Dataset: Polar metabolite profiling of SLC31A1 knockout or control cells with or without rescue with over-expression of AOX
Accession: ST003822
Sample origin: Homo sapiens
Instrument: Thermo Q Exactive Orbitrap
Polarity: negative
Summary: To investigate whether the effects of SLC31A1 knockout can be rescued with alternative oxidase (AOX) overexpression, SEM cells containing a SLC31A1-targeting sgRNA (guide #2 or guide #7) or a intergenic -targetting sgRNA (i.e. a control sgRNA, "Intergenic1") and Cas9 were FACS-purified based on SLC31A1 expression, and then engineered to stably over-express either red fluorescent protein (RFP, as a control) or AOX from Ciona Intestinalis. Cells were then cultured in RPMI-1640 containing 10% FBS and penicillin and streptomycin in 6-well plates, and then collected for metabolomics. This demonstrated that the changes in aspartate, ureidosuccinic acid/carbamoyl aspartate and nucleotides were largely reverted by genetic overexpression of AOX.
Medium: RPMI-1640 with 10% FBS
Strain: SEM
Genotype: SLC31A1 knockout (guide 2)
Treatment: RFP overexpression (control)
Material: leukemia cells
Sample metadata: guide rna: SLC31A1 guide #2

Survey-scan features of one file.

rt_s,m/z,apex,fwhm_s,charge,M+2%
492,330.062,1.2e5,11,-,-
492,426.937,1.1e5,5,-,-
492,315.034,1.0e5,18,-,-
492,230.987,8.7e4,6,-,-
492,484.019,8.0e4,5,-,-
493,307.989,1.4e5,6,-,-
494,139.985,1.6e6,15,-,-
494,257.982,8.2e5,5,1,16
494,144.965,2.5e5,11,-,-
494,141.980,2.3e5,9,-,-
494,166.015,2.0e5,30,-,-
494,275.014,1.7e5,5,-,-
494,200.998,1.5e5,11,-,-
494,183.030,1.5e5,30,-,-
494,124.988,1.4e5,20,-,-
494,161.036,1.4e5,8,-,-
494,350.976,1.4e5,5,-,-
494,96.009,1.2e5,12,-,-
494,126.020,1.1e5,8,-,-
494,244.047,9.5e4,5,-,-
494,418.997,9.3e4,5,-,-
494,330.021,9.0e4,5,-,-
494,274.000,8.9e4,5,-,-
494,317.064,8.4e4,5,-,-
495,155.001,1.1e6,37,-,-
495,151.004,9.8e5,14,-,-
495,135.035,6.1e5,11,-,-
495,253.057,2.9e5,20,1,-
495,155.035,2.8e5,21,-,-
495,163.032,2.8e5,6,-,-
495,187.025,2.7e5,12,-,-
495,201.982,2.6e5,30,-,-
495,142.015,1.7e5,30,-,-
495,375.076,1.7e5,6,-,-
495,291.053,1.5e5,12,-,-
495,96.977,1.2e5,6,-,-
495,393.069,1.1e5,5,-,-
495,309.083,1.1e5,11,-,-
495,378.049,1.1e5,5,-,-
495,325.999,1.0e5,6,-,-
